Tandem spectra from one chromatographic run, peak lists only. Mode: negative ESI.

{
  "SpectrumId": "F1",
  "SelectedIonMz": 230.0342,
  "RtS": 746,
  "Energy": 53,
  "mz": [59.0137,68.9959,69.9992,79.9576,80.9657,91.9907,108.8717,113.9902,140.1069,189.8956,190.1233,214.8618,230.0342],
  "intensity": [62,594,142,146,999,70,69,102,62,79,72,69,94]
}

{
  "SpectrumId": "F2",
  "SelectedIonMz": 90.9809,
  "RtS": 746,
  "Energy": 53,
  "mz": [68.3329],
  "intensity": [999]
}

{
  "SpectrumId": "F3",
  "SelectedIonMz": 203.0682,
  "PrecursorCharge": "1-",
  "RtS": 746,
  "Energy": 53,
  "mz": [50.3784,52.8539,58.4955,70.3133,74.0254,91.8149,102.7285,119.3085,126.7460,157.4056],
  "intensity": [465,577,503,581,999,578,631,586,650,647]
}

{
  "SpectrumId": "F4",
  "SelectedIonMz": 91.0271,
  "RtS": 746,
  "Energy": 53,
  "mz": [52.4726,56.6084,57.3118,57.3898,65.9255,70.2038,74.3616,84.8949,88.6653,88.6978],
  "intensity": [737,728,601,729,722,878,733,999,846,827]
}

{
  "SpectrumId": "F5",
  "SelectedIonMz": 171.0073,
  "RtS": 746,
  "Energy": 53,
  "mz": [77.0767,78.9595,79.2862,87.3559,87.5568,88.8527,94.4085,148.5873],
  "intensity": [84,999,69,75,74,82,83,93]
}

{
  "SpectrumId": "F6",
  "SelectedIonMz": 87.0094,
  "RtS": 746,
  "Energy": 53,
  "mz": [57.4223,58.6601,68.2889,87.0097],
  "intensity": [682,747,739,999]
}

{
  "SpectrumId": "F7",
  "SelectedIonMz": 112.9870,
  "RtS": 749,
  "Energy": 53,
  "mz": [68.9957],
  "intensity": [999]
}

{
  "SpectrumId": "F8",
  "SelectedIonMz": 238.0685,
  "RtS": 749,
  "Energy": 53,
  "mz": [61.0453,61.9884,78.9039,91.9904,148.1294,206.8053],
  "intensity": [69,999,83,110,79,70]
}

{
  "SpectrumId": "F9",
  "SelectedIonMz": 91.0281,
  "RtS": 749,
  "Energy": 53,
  "mz": [85.0114],
  "intensity": [999]
}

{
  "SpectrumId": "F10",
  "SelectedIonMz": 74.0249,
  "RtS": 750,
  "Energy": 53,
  "mz": [53.9494,56.1517,59.3166,65.9398,67.0175,74.0250],
  "intensity": [600,538,651,601,578,999]
}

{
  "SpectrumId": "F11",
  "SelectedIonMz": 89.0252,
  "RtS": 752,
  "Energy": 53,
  "mz": [54.1731,62.3671,71.0140,87.0094,89.0252],
  "intensity": [16,17,29,23,999]
}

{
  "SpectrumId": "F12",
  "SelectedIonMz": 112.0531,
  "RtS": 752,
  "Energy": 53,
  "mz": [66.1364,91.9924,101.4040,112.0531],
  "intensity": [28,37,25,999]
}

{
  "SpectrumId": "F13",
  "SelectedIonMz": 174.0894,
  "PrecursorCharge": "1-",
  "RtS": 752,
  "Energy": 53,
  "mz": [131.0840],
  "intensity": [999]
}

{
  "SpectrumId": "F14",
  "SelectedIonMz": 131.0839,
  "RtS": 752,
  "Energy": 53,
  "mz": [86.0573,91.9920,103.8885,114.0211,131.0840],
  "intensity": [271,562,297,484,999]
}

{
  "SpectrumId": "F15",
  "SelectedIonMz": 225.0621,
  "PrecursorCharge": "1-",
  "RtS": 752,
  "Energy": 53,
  "mz": [71.4824,72.3040,91.9923,166.0176,178.2466],
  "intensity": [431,479,999,511,565]
}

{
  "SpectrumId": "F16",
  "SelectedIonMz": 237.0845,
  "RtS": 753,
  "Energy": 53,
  "mz": [61.9883,64.9268,91.9908,155.0935,202.0805,211.9520],
  "intensity": [999,39,136,44,39,45]
}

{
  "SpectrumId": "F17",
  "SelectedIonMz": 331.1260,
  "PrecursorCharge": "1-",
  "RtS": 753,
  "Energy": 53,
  "mz": [55.6667,59.4260,61.8427,65.4522,91.9930,136.3872,170.2724,186.6714],
  "intensity": [745,829,909,791,999,896,852,900]
}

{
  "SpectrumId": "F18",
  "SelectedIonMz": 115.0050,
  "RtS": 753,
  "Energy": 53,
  "mz": [52.1506,62.7593,77.2756,91.9930],
  "intensity": [746,934,874,999]
}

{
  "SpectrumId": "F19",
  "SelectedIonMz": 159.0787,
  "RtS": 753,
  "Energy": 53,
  "mz": [52.2500,56.4782,65.4358,92.5476,96.0941,139.0748],
  "intensity": [627,719,839,999,918,683]
}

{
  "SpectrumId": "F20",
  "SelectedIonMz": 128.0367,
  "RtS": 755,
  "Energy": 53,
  "mz": [52.3986,56.1461,61.7032,73.1878,88.1048,91.9905,128.0368],
  "intensity": [44,46,51,55,58,94,999]
}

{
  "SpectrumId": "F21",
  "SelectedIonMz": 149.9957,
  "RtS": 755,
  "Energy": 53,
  "mz": [53.8966,87.0526,124.8376,149.9949],
  "intensity": [800,931,933,999]
}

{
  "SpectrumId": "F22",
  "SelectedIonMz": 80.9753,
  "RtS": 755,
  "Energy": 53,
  "mz": [57.3678,63.7542,67.8255],
  "intensity": [768,930,999]
}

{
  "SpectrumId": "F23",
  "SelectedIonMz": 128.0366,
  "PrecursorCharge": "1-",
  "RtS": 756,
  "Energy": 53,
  "mz": [52.5294,58.3712,63.9749,84.9438,94.7743,95.7657,100.7767,111.2975,117.1669],
  "intensity": [274,274,342,999,282,321,359,399,376]
}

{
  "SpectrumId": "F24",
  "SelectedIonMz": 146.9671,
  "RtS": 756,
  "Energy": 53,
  "mz": [53.0792,58.6140,61.9884,73.1292,86.7050,107.7226],
  "intensity": [85,80,999,87,86,84]
}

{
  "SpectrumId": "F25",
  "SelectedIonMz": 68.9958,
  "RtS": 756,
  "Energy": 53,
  "mz": [53.4265,53.6753,54.7657,57.8001],
  "intensity": [963,999,939,908]
}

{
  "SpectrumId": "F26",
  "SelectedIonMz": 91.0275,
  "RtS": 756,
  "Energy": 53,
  "mz": [54.5491,58.5477,59.2521,63.8878,66.7247,67.7895,71.7953,82.4138],
  "intensity": [828,701,702,840,877,838,898,999]
}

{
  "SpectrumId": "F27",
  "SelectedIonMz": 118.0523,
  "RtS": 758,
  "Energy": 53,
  "mz": [72.0094,74.0250,88.9194,91.9911,118.0525],
  "intensity": [468,999,65,81,313]
}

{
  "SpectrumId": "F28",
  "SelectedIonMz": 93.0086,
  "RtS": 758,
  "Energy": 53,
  "mz": [50.7629,52.2031,65.0149],
  "intensity": [777,999,947]
}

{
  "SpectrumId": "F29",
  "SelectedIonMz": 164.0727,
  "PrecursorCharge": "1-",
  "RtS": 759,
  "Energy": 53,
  "mz": [68.0426,99.5119,131.5254],
  "intensity": [999,893,792]
}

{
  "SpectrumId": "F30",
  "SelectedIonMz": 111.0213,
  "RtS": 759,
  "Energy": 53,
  "mz": [53.4374,65.4446,78.9595,91.9934,111.0214],
  "intensity": [117,126,999,168,645]
}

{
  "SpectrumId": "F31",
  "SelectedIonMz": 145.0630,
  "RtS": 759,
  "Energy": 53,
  "mz": [60.0943,67.9377,75.2559,91.9949],
  "intensity": [999,906,931,938]
}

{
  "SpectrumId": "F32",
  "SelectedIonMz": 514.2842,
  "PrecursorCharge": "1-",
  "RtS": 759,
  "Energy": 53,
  "mz": [81.8201,125.6411,187.7049,204.4883,266.7878],
  "intensity": [905,820,976,999,994]
}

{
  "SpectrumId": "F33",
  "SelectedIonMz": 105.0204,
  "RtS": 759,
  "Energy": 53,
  "mz": [59.0140,62.3555,70.6776,79.4197,91.9897],
  "intensity": [999,316,297,342,412]
}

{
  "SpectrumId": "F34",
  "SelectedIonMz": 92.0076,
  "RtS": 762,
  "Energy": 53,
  "mz": [50.8378,54.3046,69.0255],
  "intensity": [846,979,999]
}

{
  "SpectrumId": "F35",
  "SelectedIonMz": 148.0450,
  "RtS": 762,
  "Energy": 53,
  "mz": [58.8519,60.5115,85.9713,91.9887],
  "intensity": [494,534,486,999]
}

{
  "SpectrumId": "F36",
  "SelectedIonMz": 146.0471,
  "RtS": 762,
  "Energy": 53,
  "mz": [67.9349,91.9892,102.0574,128.0374],
  "intensity": [365,999,630,483]
}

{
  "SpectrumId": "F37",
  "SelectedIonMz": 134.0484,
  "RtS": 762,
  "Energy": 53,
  "mz": [60.0781,91.9911,116.0088,134.0489],
  "intensity": [220,999,435,692]
}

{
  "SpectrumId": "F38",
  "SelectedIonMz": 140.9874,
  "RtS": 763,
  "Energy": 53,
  "mz": [51.3551,51.5789,52.3081,55.6852,105.0242,105.7787,109.8230,119.6452],
  "intensity": [875,868,908,797,899,970,999,973]
}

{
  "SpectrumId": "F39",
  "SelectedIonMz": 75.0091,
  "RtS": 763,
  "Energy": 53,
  "mz": [75.0092],
  "intensity": [999]
}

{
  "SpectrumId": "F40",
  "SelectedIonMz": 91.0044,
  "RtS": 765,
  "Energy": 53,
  "mz": [58.2483,71.0522,81.8184,82.2301,86.2634,89.0621],
  "intensity": [744,795,781,852,872,999]
}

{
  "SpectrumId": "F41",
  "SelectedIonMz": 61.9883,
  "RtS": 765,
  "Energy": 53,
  "mz": [61.9884],
  "intensity": [999]
}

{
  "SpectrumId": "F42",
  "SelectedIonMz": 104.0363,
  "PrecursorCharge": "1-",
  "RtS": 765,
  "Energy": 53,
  "mz": [72.0093,74.0250,79.1034,91.9912,104.0367],
  "intensity": [452,999,67,72,553]
}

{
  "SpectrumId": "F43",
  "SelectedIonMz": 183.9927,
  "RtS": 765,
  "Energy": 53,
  "mz": [68.9959,69.9992,82.8710,91.9921,113.9902],
  "intensity": [999,379,105,122,220]
}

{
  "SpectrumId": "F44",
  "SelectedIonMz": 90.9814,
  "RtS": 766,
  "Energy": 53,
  "mz": [69.4057,79.8112],
  "intensity": [934,999]
}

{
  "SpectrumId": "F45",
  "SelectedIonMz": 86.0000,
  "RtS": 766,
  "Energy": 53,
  "mz": [51.7935,53.3675,54.6541,56.2760,71.1057,78.9749,86.0003],
  "intensity": [274,232,293,242,267,281,999]
}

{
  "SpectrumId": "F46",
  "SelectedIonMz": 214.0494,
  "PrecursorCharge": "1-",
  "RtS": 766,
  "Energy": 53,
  "mz": [60.9041,78.9594,80.9637,84.0435,91.9934,114.9411,196.9090],
  "intensity": [78,999,779,82,152,89,98]
}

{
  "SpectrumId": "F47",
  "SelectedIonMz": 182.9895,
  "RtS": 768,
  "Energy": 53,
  "mz": [68.9959,112.9872],
  "intensity": [999,247]
}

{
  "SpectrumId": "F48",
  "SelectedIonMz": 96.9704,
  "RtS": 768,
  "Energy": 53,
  "mz": [78.9595,96.9707],
  "intensity": [999,73]
}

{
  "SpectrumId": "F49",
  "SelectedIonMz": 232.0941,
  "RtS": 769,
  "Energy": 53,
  "mz": [68.9967,74.0253,91.9910,99.9268],
  "intensity": [129,506,162,999]
}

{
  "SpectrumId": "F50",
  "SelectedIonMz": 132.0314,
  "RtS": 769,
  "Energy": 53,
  "mz": [69.0579,88.0410,91.9927,100.8960,115.0048],
  "intensity": [373,999,907,413,730]
}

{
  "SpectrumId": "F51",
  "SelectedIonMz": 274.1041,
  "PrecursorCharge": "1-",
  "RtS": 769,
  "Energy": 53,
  "mz": [91.9914,128.0366,130.1025,274.1049],
  "intensity": [511,999,585,591]
}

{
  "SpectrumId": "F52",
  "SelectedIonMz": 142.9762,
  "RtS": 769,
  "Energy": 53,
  "mz": [56.6360,60.7950,72.7774,78.9594,80.4800,91.9925,95.3163,96.9708,108.2958,118.6740,134.5147,140.2208],
  "intensity": [31,33,41,999,31,154,34,210,37,39,30,35]
}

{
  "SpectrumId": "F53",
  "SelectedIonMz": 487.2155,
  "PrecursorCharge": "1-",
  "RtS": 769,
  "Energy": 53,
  "mz": [90.3954,91.9898,103.6272,223.4306,280.6933,289.4960,429.0746],
  "intensity": [357,999,410,477,447,483,425]
}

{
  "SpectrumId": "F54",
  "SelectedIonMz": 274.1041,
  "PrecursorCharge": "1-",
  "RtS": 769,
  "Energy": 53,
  "mz": [62.9911,87.9135,91.9895,130.0176,155.9597,188.0479,263.3269],
  "intensity": [453,670,999,497,605,536,670]
}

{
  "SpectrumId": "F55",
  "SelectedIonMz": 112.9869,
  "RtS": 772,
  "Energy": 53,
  "mz": [68.9959,91.9909],
  "intensity": [999,36]
}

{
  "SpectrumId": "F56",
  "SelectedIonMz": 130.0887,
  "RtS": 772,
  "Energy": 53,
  "mz": [57.7264,61.9885,77.7086,79.6831,80.8078,91.9911,130.0888],
  "intensity": [430,759,421,475,463,743,999]
}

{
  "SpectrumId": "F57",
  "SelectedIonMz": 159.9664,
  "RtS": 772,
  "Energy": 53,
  "mz": [51.8177,53.1908,56.3859,61.9883,73.5250,78.9594,91.9915,104.3028,134.7020],
  "intensity": [56,53,54,999,62,229,85,73,75]
}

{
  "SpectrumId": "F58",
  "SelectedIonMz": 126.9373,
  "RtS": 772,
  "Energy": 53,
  "mz": [55.8997,58.4064,82.9467,86.7032,87.3550,90.6904,91.9932,92.8272],
  "intensity": [275,244,999,349,258,234,299,324]
}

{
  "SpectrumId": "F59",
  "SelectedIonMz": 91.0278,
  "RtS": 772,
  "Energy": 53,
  "mz": [55.6596,60.2990,62.1934,89.1952],
  "intensity": [922,866,999,961]
}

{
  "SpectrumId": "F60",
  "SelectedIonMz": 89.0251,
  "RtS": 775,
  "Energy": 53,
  "mz": [57.3439,61.6319,89.0251],
  "intensity": [17,24,999]
}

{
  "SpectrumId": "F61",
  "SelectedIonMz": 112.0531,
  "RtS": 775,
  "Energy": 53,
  "mz": [59.4371,70.7701,72.4212,110.3997,112.0532],
  "intensity": [25,22,26,23,999]
}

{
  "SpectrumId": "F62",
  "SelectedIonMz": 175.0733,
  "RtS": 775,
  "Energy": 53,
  "mz": [78.9595,91.9921,104.9168,139.9858,145.0633],
  "intensity": [999,130,109,109,325]
}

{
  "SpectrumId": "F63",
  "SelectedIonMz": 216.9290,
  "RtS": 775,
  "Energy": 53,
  "mz": [57.1028,78.9594,91.6270],
  "intensity": [47,999,59]
}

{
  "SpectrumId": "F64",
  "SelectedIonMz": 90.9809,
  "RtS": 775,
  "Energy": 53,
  "mz": [64.0393],
  "intensity": [999]
}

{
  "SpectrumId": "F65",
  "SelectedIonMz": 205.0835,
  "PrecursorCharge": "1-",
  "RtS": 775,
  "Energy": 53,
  "mz": [52.9633,74.0250,111.9230,119.9201,131.0477,134.0443,148.9171],
  "intensity": [358,999,501,429,721,504,473]
}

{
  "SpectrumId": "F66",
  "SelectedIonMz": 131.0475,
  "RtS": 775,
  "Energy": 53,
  "mz": [51.3278,58.5037,65.6750,71.0259,75.0170,86.6062,92.8122,110.7203],
  "intensity": [588,752,767,917,798,724,729,999]
}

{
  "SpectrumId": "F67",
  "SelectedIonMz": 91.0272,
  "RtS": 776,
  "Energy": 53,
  "mz": [50.9711,56.3867,56.4242,60.8510,70.2814,80.9330],
  "intensity": [863,999,850,829,935,994]
}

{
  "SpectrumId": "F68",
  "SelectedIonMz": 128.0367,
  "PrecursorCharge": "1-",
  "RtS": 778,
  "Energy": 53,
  "mz": [52.5305,52.7903,58.7408,66.6644,69.3456,69.7180,70.6860,71.9463,87.7982,98.4331,128.0368],
  "intensity": [30,31,36,31,32,36,46,37,38,41,999]
}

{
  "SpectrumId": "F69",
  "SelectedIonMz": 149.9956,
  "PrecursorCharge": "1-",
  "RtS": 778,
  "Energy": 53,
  "mz": [53.4351,53.7630,67.8239,69.4123,97.3798,103.4463,105.7003,132.8272],
  "intensity": [714,848,824,823,999,879,896,843]
}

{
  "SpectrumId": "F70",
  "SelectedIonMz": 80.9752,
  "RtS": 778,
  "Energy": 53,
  "mz": [54.5878,58.7342,67.3066,71.7844],
  "intensity": [895,912,980,999]
}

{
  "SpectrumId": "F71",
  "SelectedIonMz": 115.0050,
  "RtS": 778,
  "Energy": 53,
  "mz": [51.3408,62.1095,70.9573],
  "intensity": [761,999,903]
}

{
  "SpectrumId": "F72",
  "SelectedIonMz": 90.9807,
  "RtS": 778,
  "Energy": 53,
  "mz": [53.4482,58.1885,79.1395,81.1193],
  "intensity": [874,977,990,999]
}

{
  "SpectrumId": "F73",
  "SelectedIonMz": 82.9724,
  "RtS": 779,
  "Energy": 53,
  "mz": [51.1514,66.9595,73.2775,75.7258],
  "intensity": [673,999,817,932]
}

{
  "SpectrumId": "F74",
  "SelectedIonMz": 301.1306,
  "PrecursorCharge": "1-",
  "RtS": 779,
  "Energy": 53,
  "mz": [73.0370,78.0881,91.9902,188.0869,195.0975,272.0542],
  "intensity": [735,741,944,779,999,873]
}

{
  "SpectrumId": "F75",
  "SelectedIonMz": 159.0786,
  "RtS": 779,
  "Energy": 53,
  "mz": [91.9889,91.9939,105.9709,120.1610],
  "intensity": [999,684,557,663]
}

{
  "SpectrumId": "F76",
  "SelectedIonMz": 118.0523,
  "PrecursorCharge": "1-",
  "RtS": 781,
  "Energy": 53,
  "mz": [62.8188,69.2677,70.7610,72.0093,74.0250,118.0527],
  "intensity": [69,81,66,515,999,303]
}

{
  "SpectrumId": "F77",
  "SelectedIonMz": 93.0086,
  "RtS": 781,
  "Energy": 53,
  "mz": [65.0145,84.8867,93.0105],
  "intensity": [480,481,999]
}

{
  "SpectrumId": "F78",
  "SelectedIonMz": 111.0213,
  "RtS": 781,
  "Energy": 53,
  "mz": [56.0397,68.0859,77.1105,78.9595,91.9918,111.0217],
  "intensity": [154,198,183,999,217,787]
}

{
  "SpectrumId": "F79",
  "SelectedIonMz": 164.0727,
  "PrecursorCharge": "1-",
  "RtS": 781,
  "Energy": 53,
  "mz": [69.8964,147.0469,161.0456],
  "intensity": [733,999,680]
}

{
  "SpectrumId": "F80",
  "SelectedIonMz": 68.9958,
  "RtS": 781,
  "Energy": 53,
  "mz": [66.6339],
  "intensity": [999]
}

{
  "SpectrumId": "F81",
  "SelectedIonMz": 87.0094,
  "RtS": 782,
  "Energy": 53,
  "mz": [78.7317],
  "intensity": [999]
}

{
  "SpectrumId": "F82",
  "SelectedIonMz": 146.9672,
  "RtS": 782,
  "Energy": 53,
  "mz": [53.2301,54.1678,55.7095,58.5379,61.9884,91.9910,117.5817,137.0969],
  "intensity": [61,75,89,67,999,117,83,83]
}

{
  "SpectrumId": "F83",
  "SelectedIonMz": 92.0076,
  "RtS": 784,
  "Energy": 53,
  "mz": [64.2506,66.7490,67.4584,87.7866],
  "intensity": [885,986,795,999]
}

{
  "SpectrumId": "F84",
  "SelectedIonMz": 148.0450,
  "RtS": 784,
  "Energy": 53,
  "mz": [91.9916,142.3247],
  "intensity": [999,545]
}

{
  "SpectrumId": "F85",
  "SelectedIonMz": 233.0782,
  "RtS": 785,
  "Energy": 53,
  "mz": [78.9597,96.9709,102.0574,138.0426,169.1763],
  "intensity": [999,272,587,242,304]
}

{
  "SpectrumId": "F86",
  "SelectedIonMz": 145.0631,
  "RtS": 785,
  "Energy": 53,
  "mz": [66.8088,80.7078,106.5798,136.2824,138.1624],
  "intensity": [950,937,999,909,904]
}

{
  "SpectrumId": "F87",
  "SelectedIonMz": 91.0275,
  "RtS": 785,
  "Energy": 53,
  "mz": [50.2602,68.2556,87.4214],
  "intensity": [962,999,920]
}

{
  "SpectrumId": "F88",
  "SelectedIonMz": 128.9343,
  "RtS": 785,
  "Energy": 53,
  "mz": [58.1535,61.1487,80.6269,82.0828,84.9439,86.7004,89.9422,91.2552,104.2648],
  "intensity": [268,276,290,291,999,292,278,280,312]
}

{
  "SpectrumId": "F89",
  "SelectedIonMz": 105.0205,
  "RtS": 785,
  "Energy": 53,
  "mz": [50.1872,50.5010,59.0138,62.3923,91.9898,105.0209],
  "intensity": [169,154,999,190,501,234]
}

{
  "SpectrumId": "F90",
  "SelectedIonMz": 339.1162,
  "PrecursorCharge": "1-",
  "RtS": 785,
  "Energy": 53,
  "mz": [54.9066,61.9882,68.0306,68.0412,118.8609,127.8316,215.9561],
  "intensity": [504,999,519,535,566,656,733]
}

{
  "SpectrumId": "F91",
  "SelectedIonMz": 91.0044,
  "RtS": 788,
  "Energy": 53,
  "mz": [52.8779,57.0594,57.3656,69.2214,69.7301],
  "intensity": [935,960,999,926,948]
}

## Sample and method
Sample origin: Mus musculus
Instrument: Thermo Q Exactive Orbitrap
This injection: treatment: intracerebroventricular leptin; time: 4 h after injection; material: duodenum intestinal content; dose: 3 µg per mouse; treatment group: Leptin; sample source: Intestinal content
Dataset: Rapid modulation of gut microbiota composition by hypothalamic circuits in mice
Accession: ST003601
